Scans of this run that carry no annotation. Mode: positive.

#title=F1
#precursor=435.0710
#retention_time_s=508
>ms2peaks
135.086(449)
135.113(404)
145.077(689)
145.108(314)
167.098(325)
175.107(337)
181.128(471)
191.078(415)
267.185(819)
279.223(348)
280.178(393)
281.199(618)
294.179(404)
335.178(337)
347.281(730)
354.128(337)
354.151(337)
354.286(595)
354.693(999)
370.022(449)
373.316(325)
375.276(527)
376.256(427)
391.262(337)
395.255(460)
417.219(449)
417.266(337)
418.244(381)

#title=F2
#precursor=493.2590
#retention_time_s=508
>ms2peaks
72.081(79)
95.052(97)
120.082(495)
121.087(114)
171.149(304)
171.157(91)
174.131(82)
199.142(312)
219.152(804)
220.147(60)
247.146(999)
248.149(94)
267.151(651)
268.151(131)
273.205(122)
295.143(474)
296.145(70)
307.201(129)
317.130(70)
320.173(68)
327.235(61)
328.201(66)
352.148(237)
352.199(95)
422.350(60)
434.303(65)
449.319(67)
475.271(112)

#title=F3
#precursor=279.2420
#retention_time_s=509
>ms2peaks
173.051(35)
201.047(999)
202.050(81)
264.176(31)

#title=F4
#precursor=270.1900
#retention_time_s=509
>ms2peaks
108.091(146)
164.110(75)
165.066(93)
170.095(111)
173.121(105)
184.109(192)
185.120(999)
186.127(335)
198.121(76)
198.131(208)
199.138(971)
212.145(378)
212.159(143)
213.134(75)
213.154(530)
214.167(103)
225.068(116)
226.152(85)
227.172(157)
228.185(70)
237.150(127)
239.084(83)
239.093(78)
241.189(93)
252.173(672)
252.185(168)
254.105(285)
254.116(368)

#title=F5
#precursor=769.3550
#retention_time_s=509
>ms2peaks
169.126(14)
185.083(20)
191.135(15)
247.169(15)
279.042(33)
290.180(34)
435.279(16)
436.323(23)
449.298(22)
461.738(48)
508.280(30)
541.254(25)
590.394(15)
594.568(15)
605.277(19)
608.385(25)
625.522(37)
625.887(16)
661.250(16)
702.314(17)
702.887(17)
717.215(15)
725.343(26)
752.251(18)
753.342(18)
757.052(15)
761.943(21)
769.365(999)

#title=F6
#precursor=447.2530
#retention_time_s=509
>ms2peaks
98.062(142)
115.966(128)
117.960(162)
117.966(212)
129.997(112)
133.106(137)
153.026(150)
155.038(204)
191.115(208)
194.146(159)
197.927(308)
207.146(292)
207.156(180)
211.102(121)
213.099(204)
237.050(154)
241.118(129)
265.150(999)
270.157(112)
306.117(125)
307.233(117)
319.199(400)
347.225(212)
385.273(175)
387.266(241)
389.201(137)
418.722(117)
430.266(395)

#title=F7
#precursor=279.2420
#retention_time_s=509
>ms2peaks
201.046(999)
202.049(72)

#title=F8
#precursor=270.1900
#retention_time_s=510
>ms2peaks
123.122(52)
162.134(90)
184.111(52)
185.120(853)
186.129(262)
198.129(495)
199.139(565)
211.113(66)
212.145(431)
213.152(649)
222.124(62)
222.135(66)
224.071(63)
225.067(59)
225.078(135)
226.163(83)
227.169(118)
237.150(56)
239.090(230)
241.176(153)
241.186(124)
252.176(999)
253.114(106)
254.106(321)
254.117(851)
255.201(80)
256.197(76)
270.187(135)

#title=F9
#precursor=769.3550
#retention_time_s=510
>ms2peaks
133.084(83)
167.109(74)
184.071(77)
195.006(80)
264.207(90)
265.120(145)
301.261(71)
307.128(71)
363.066(194)
383.172(111)
451.258(77)
453.652(83)
479.334(151)
481.261(133)
497.229(80)
500.200(96)
509.169(74)
616.205(77)
618.335(136)
679.202(71)
686.987(80)
717.440(90)
724.260(102)
725.386(77)
734.322(74)
751.372(90)
760.185(77)
769.346(999)

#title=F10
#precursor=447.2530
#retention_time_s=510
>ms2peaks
81.068(164)
142.984(169)
158.001(240)
165.104(262)
173.011(191)
173.035(158)
185.032(164)
196.959(338)
197.914(409)
207.145(999)
222.146(246)
224.158(164)
231.148(213)
233.148(147)
243.119(147)
245.209(213)
249.147(218)
265.155(808)
267.184(262)
268.176(153)
325.081(437)
346.264(240)
358.325(246)
365.141(197)
411.258(246)
413.341(218)
429.312(213)
430.312(502)

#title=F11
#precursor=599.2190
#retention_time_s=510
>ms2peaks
117.091(125)
175.137(65)
311.127(999)
312.133(80)

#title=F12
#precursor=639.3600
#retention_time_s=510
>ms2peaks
89.057(34)
89.066(30)
112.112(30)
121.065(110)
121.071(39)
133.088(185)
165.093(39)
181.978(59)
227.136(37)
261.938(36)
270.154(52)
311.129(999)
312.122(34)
351.132(35)
382.273(34)
431.085(41)
483.346(34)
599.247(140)
599.266(672)
599.304(67)
603.324(33)
621.322(40)

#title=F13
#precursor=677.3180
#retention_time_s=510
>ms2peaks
179.185(29)
181.126(19)
184.074(50)
233.074(27)
278.101(20)
313.139(21)
411.112(29)
431.069(28)
442.211(22)
447.311(23)
480.534(20)
506.281(33)
525.215(32)
535.245(26)
543.342(20)
546.282(27)
579.142(28)
594.263(43)
595.254(117)
595.280(22)
596.249(21)
610.106(30)
617.352(20)
622.270(51)
642.310(52)
647.842(42)
658.681(57)
677.328(999)

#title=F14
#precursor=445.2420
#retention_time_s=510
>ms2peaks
88.055(92)
113.965(157)
113.970(101)
115.963(204)
115.971(257)
141.005(90)
155.001(84)
156.001(130)
170.016(81)
195.920(304)
195.934(90)
212.112(84)
213.930(93)
215.146(92)
223.061(110)
241.115(324)
242.128(165)
305.105(93)
305.115(118)
317.154(93)
323.096(135)
385.236(999)
385.258(97)
386.225(108)
386.241(83)
386.253(84)
403.267(115)
436.139(192)

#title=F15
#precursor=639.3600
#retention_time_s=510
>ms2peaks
87.049(31)
89.057(73)
89.062(42)
105.070(37)
121.064(34)
133.081(34)
133.088(61)
147.077(42)
223.112(31)
225.124(36)
233.062(36)
242.156(43)
255.074(56)
269.150(32)
269.163(49)
294.121(68)
311.127(483)
311.151(33)
351.208(49)
374.099(32)
473.327(30)
491.239(44)
506.141(35)
558.237(41)
578.253(38)
599.267(999)

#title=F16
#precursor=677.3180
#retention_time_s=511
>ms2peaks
132.044(217)
209.066(250)
220.119(225)
251.167(241)
254.060(258)
255.291(266)
256.880(491)
300.947(250)
306.200(441)
321.269(308)
356.990(233)
427.052(491)
427.070(225)
468.214(425)
483.269(558)
506.265(266)
526.270(217)
581.313(217)
595.242(999)
595.269(532)
595.283(280)
596.258(300)
599.971(225)
637.314(291)
642.352(283)
660.777(266)
662.261(266)
668.809(283)

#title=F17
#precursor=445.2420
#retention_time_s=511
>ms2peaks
109.068(82)
113.962(123)
113.968(84)
115.965(364)
139.990(90)
140.988(88)
141.003(103)
147.117(116)
155.035(170)
155.997(170)
170.020(118)
193.925(97)
195.922(390)
241.110(187)
275.162(155)
278.160(110)
291.124(84)
305.115(153)
323.097(129)
364.314(149)
385.234(999)
385.254(268)
386.240(392)
392.305(97)
400.247(192)
402.255(272)
402.267(111)
403.266(155)

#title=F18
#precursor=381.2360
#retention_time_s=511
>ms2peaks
85.068(78)
95.086(107)
121.106(134)
134.096(119)
135.080(107)
136.121(87)
147.120(81)
165.132(566)
173.138(110)
179.993(96)
181.028(102)
181.124(87)
182.119(142)
207.139(81)
210.126(656)
233.185(350)
249.183(107)
249.195(285)
277.185(102)
279.198(119)
295.161(107)
335.191(157)
335.257(99)
340.208(183)
345.245(212)
363.253(999)
364.239(139)
364.263(227)

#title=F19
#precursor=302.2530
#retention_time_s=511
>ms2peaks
91.974(269)
97.027(235)
105.070(226)
108.096(269)
117.078(252)
120.095(374)
121.082(226)
121.090(212)
121.103(243)
122.090(217)
133.079(209)
133.112(209)
135.117(217)
150.001(209)
159.056(426)
161.129(235)
162.102(252)
173.098(226)
191.172(374)
203.163(313)
204.103(269)
212.986(269)
245.153(269)
245.228(400)
260.206(348)
284.152(999)
284.298(321)
285.173(243)

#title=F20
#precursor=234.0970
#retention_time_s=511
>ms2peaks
91.058(97)
105.070(221)
107.060(70)
107.089(72)
115.062(176)
119.087(142)
124.089(127)
128.060(82)
131.087(119)
133.100(127)
147.083(99)
147.089(78)
147.127(77)
157.103(92)
165.130(75)
175.112(328)
192.102(80)
204.080(107)
206.095(97)
206.109(354)
217.111(72)
218.098(92)
218.111(140)
220.107(97)
231.097(109)
232.107(236)
232.119(999)
234.099(63)

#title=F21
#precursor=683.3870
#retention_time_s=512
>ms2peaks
89.059(274)
105.069(194)
121.064(372)
121.071(215)
122.067(116)
133.087(999)
134.086(101)
147.082(131)
163.117(137)
165.097(217)
175.098(212)
223.108(116)
269.157(343)
277.133(86)
314.191(86)
351.198(158)
401.072(125)
429.940(107)
482.726(113)
502.292(95)
548.319(83)
553.304(113)
612.794(143)
619.352(146)
637.374(134)
645.349(95)
648.268(125)
683.386(329)

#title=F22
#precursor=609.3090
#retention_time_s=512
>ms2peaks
108.059(207)
175.040(432)
177.120(183)
211.096(231)
217.158(170)
289.190(170)
321.238(353)
361.194(195)
393.251(244)
395.183(195)
421.211(475)
423.221(183)
426.923(231)
437.202(517)
460.703(170)
473.205(237)
488.416(201)
519.325(183)
536.084(237)
565.374(213)
567.319(250)
568.312(298)
568.336(999)
569.346(177)
575.339(207)
576.105(170)
577.207(420)
587.346(170)

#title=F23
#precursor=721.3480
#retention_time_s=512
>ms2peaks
155.110(157)
265.103(146)
273.200(199)
278.023(110)
288.096(204)
295.083(126)
298.209(115)
311.128(225)
320.898(115)
367.010(136)
425.249(183)
439.231(999)
448.711(136)
460.255(173)
485.732(256)
490.240(282)
500.378(162)
538.763(162)
538.985(303)
674.339(131)
675.147(162)
676.228(126)
677.890(126)
691.314(251)
692.716(120)
701.287(131)
703.387(241)
705.395(194)

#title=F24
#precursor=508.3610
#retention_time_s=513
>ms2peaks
95.092(82)
107.082(187)
107.088(133)
109.103(278)
117.076(78)
121.102(248)
133.085(273)
133.095(125)
133.110(76)
135.115(570)
135.120(999)
136.122(76)
149.140(200)
151.104(98)
153.129(136)
177.124(91)
191.186(447)
195.125(169)
219.116(73)
219.177(73)
283.181(311)
298.262(80)
376.301(87)
390.276(102)
390.992(85)
436.311(82)
449.258(120)
508.357(97)

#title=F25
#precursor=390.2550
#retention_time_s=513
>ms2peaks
72.044(455)
90.055(999)
95.087(360)
118.048(580)
128.039(617)
136.065(717)
145.106(235)
146.062(264)
184.071(253)
185.101(602)
185.147(294)
213.172(404)
214.998(228)
218.144(250)
236.152(316)
303.242(316)
305.220(257)
306.195(287)
308.260(242)
333.206(242)
343.240(264)
347.260(272)
354.252(279)
354.267(344)
372.270(845)
372.297(676)
373.239(220)
373.275(323)

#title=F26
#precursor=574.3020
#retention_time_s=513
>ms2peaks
145.102(266)
184.083(266)
235.093(226)
250.173(242)
283.871(282)
317.245(266)
320.110(387)
348.251(218)
399.157(226)
412.256(653)
412.275(290)
413.287(999)
419.169(242)
436.229(266)
456.963(250)
492.256(218)
493.014(387)
494.146(443)
515.261(266)
515.370(620)
530.274(564)
530.299(266)
533.010(282)
534.123(258)
544.341(234)
556.316(403)
557.311(467)
557.356(556)

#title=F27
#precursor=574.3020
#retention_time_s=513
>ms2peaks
111.115(143)
133.107(261)
166.082(179)
205.133(148)
238.167(133)
241.106(148)
251.159(123)
265.149(148)
294.988(256)
310.277(123)
329.159(210)
330.070(148)
350.288(143)
363.142(128)
374.300(138)
412.266(999)
445.232(205)
447.291(123)
450.086(138)
453.182(128)
455.272(133)
473.880(128)
478.226(261)
533.292(236)
533.371(314)
538.496(154)
556.046(169)
556.324(133)

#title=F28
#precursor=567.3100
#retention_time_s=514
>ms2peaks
105.072(139)
149.066(252)
204.095(171)
214.114(128)
218.085(134)
219.127(128)
235.150(139)
293.221(134)
295.200(145)
305.226(209)
309.058(128)
315.147(273)
325.686(134)
327.104(219)
347.260(252)
351.114(177)
453.118(161)
461.189(252)
464.292(145)
465.125(128)
471.383(139)
492.402(166)
493.267(145)
507.329(203)
524.408(145)
527.226(241)
549.402(128)
567.311(999)

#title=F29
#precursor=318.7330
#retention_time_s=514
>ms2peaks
100.075(277)
104.037(166)
117.072(147)
125.092(141)
145.102(332)
146.041(154)
151.042(160)
156.038(234)
159.130(172)
161.134(160)
162.049(141)
173.080(203)
174.090(147)
190.060(184)
198.155(190)
203.109(147)
215.135(178)
236.947(147)
237.875(172)
244.219(326)
250.126(277)
277.169(221)
279.148(345)
279.159(147)
279.185(301)
282.314(474)
282.323(999)
283.319(375)

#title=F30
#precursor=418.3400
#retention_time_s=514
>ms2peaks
200.203(46)
219.173(999)
220.183(65)
318.770(43)

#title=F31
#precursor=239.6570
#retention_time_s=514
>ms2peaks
74.061(30)
88.076(264)
102.091(239)
116.108(81)
200.201(999)

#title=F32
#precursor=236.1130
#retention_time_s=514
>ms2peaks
119.082(38)
194.096(34)
206.093(130)
206.107(47)
207.105(517)
207.119(97)
208.113(362)
219.124(36)
220.113(102)
221.121(999)
222.124(142)

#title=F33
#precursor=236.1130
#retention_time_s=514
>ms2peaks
81.074(50)
193.098(50)
206.100(80)
207.105(380)
208.103(78)
208.115(261)
209.120(49)
220.109(48)
221.121(999)
222.115(33)

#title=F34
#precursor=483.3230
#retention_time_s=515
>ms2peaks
112.119(51)
137.133(49)
147.116(60)
169.046(53)
231.056(53)
235.075(47)
238.149(111)
251.226(95)
266.186(46)
284.131(75)
284.157(999)
292.224(62)
360.258(51)
367.139(51)
369.206(66)
371.068(47)
375.750(55)
401.091(51)
401.193(91)
401.288(46)
402.184(46)
405.192(71)
419.271(47)
425.233(87)
437.206(69)
439.273(53)
443.268(51)
468.260(73)

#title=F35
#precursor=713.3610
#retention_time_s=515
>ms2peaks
186.132(942)
191.143(337)
254.807(422)
313.152(365)
353.271(337)
357.207(323)
387.177(295)
428.456(337)
429.196(337)
459.119(295)
473.317(999)
531.108(478)
536.124(351)
536.429(408)
545.108(309)
573.067(408)
581.323(323)
581.889(408)
598.320(380)
606.206(337)
619.199(337)
631.426(295)
645.292(309)
655.232(323)
662.242(323)
678.394(351)
696.386(548)
696.428(492)

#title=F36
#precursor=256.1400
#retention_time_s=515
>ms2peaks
93.069(91)
95.087(162)
109.104(91)
123.115(93)
170.096(122)
171.103(357)
172.109(119)
172.118(91)
184.108(223)
184.116(263)
185.119(999)
198.091(100)
198.127(230)
199.085(113)
199.134(100)
199.142(96)
200.109(705)
211.047(161)
212.112(224)
212.143(98)
213.151(296)
213.158(150)
214.125(796)
226.123(348)
227.080(150)
227.113(100)
227.167(285)
239.150(117)

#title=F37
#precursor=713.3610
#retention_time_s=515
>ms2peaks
89.063(23)
201.120(22)
267.127(20)
271.025(23)
287.247(27)
291.227(72)
339.199(20)
352.095(20)
376.192(25)
396.251(30)
408.314(24)
433.663(27)
436.669(22)
464.085(36)
469.217(27)
470.233(21)
476.112(22)
496.463(25)
551.296(27)
562.983(21)
615.401(35)
622.419(21)
663.184(28)
665.659(22)
670.305(20)
678.216(23)
679.337(35)
713.370(999)

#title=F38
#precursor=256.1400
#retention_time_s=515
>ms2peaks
67.058(100)
81.071(215)
95.083(137)
109.096(87)
109.102(141)
123.115(193)
137.133(108)
171.105(464)
172.112(129)
182.102(110)
184.114(257)
185.120(999)
186.090(251)
186.123(195)
186.133(98)
187.113(148)
196.108(85)
197.112(105)
199.139(197)
200.105(384)
212.110(104)
214.124(830)
214.156(106)
226.121(207)
227.133(103)
227.172(89)
238.161(120)
240.150(144)

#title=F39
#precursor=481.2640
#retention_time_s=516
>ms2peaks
268.146(38)
268.159(56)
368.203(999)
369.210(154)

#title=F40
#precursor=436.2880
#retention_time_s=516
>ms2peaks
180.178(31)
194.118(415)
195.119(41)
237.121(999)
238.129(122)
260.060(32)
335.224(131)
355.130(61)
365.269(32)
367.135(33)
376.273(160)
376.287(170)
376.304(31)
377.296(102)
389.260(62)
404.270(31)

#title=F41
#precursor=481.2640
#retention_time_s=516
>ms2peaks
368.207(999)
369.207(156)
369.226(40)
400.116(48)

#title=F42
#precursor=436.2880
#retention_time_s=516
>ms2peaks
101.121(35)
194.112(295)
194.123(319)
195.122(61)
209.051(40)
237.122(999)
238.128(96)
354.256(38)
355.137(31)
355.152(51)
373.288(40)
376.284(415)
377.290(32)
401.293(50)

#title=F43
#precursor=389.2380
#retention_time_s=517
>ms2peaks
77.037(79)
107.049(60)
121.106(81)
133.059(72)
135.082(394)
146.118(49)
170.073(37)
174.868(50)
175.153(63)
193.081(66)
196.087(42)
197.094(55)
203.104(50)
207.137(34)
251.096(96)
275.117(39)
295.196(47)
331.184(67)
332.061(43)
333.211(103)
345.180(113)
346.185(48)
346.306(83)
349.129(36)
371.228(77)
371.258(999)
372.249(48)
372.263(103)

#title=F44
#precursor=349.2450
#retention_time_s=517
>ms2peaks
95.086(90)
107.086(110)
109.102(54)
119.087(160)
121.102(80)
123.079(39)
123.085(81)
133.102(135)
135.079(91)
135.088(37)
135.116(65)
137.131(44)
147.116(64)
149.097(63)
149.132(39)
161.130(77)
163.149(78)
165.125(35)
165.133(44)
175.148(53)
179.143(90)
191.144(173)
275.276(35)
285.260(56)
303.269(999)
304.274(150)
331.264(631)
332.268(110)

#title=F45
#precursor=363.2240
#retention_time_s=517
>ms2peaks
85.067(51)
105.071(88)
109.065(74)
119.088(54)
121.097(54)
142.999(51)
145.100(55)
149.097(77)
151.080(120)
159.110(113)
159.123(119)
173.094(73)
177.088(72)
177.129(54)
193.091(51)
193.126(153)
199.136(45)
202.923(45)
213.107(72)
215.180(49)
219.177(60)
225.165(109)
261.186(999)
261.203(244)
262.184(60)
262.202(80)
281.142(53)
303.281(48)

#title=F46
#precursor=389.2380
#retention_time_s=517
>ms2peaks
107.049(81)
107.055(156)
119.060(64)
133.099(43)
135.080(728)
136.085(42)
181.061(43)
181.072(42)
189.091(64)
193.089(75)
196.082(50)
196.092(117)
203.109(100)
204.109(65)
210.089(68)
231.104(56)
247.182(43)
251.132(297)
261.141(106)
317.165(48)
345.190(414)
346.194(74)
349.216(49)
371.253(999)
371.276(73)
372.250(74)
372.263(252)
372.290(52)

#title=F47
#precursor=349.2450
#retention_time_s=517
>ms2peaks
95.086(109)
107.088(119)
109.103(42)
119.087(180)
121.101(69)
121.109(68)
123.080(83)
133.102(93)
135.081(87)
135.119(100)
137.097(38)
137.133(38)
145.101(46)
147.122(55)
149.098(97)
149.133(58)
161.132(49)
163.147(80)
165.123(47)
165.131(52)
173.134(67)
175.149(53)
179.144(94)
191.145(199)
303.268(999)
304.275(259)
331.264(604)
332.269(67)

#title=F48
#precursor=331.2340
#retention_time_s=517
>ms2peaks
81.070(272)
91.056(235)
95.082(212)
95.087(479)
105.073(289)
107.083(279)
107.088(501)
119.082(392)
119.091(449)
121.099(476)
121.107(272)
123.083(249)
133.105(327)
135.079(493)
135.118(294)
137.103(250)
137.135(215)
147.117(330)
149.099(398)
149.132(248)
159.119(307)
161.138(380)
163.149(338)
179.140(251)
180.178(235)
191.145(424)
303.263(380)
303.275(999)

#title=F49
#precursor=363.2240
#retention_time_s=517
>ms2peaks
79.055(37)
97.065(41)
109.066(318)
121.103(63)
126.078(74)
133.102(146)
145.106(172)
149.102(71)
159.116(134)
159.127(78)
163.116(60)
173.124(44)
177.130(52)
188.131(82)
193.122(96)
193.132(40)
198.218(48)
202.118(64)
219.173(74)
228.057(42)
261.158(45)
261.185(999)
262.184(89)
305.209(64)
305.225(67)
317.261(63)
318.205(38)
321.259(151)

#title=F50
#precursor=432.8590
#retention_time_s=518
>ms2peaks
98.986(999)
210.952(69)
295.153(41)
322.921(33)
387.265(43)
415.157(85)
416.316(61)

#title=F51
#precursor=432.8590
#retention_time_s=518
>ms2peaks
74.999(59)
98.984(999)
98.991(446)
111.090(49)
123.115(32)
151.080(46)
208.949(73)
210.949(66)
212.959(40)
288.244(33)
322.917(38)
323.095(33)
351.171(39)
371.163(88)
390.252(58)
415.165(83)
415.219(31)
415.263(33)
415.286(38)

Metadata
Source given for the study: cover crops
Preparation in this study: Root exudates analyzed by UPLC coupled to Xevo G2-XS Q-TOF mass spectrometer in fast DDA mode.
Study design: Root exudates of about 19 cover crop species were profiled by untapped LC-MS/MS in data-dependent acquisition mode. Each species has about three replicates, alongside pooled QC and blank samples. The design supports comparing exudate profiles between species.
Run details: material: root exudate
Title: CoverCrop RootExudates LCMS/MS DDA
Repository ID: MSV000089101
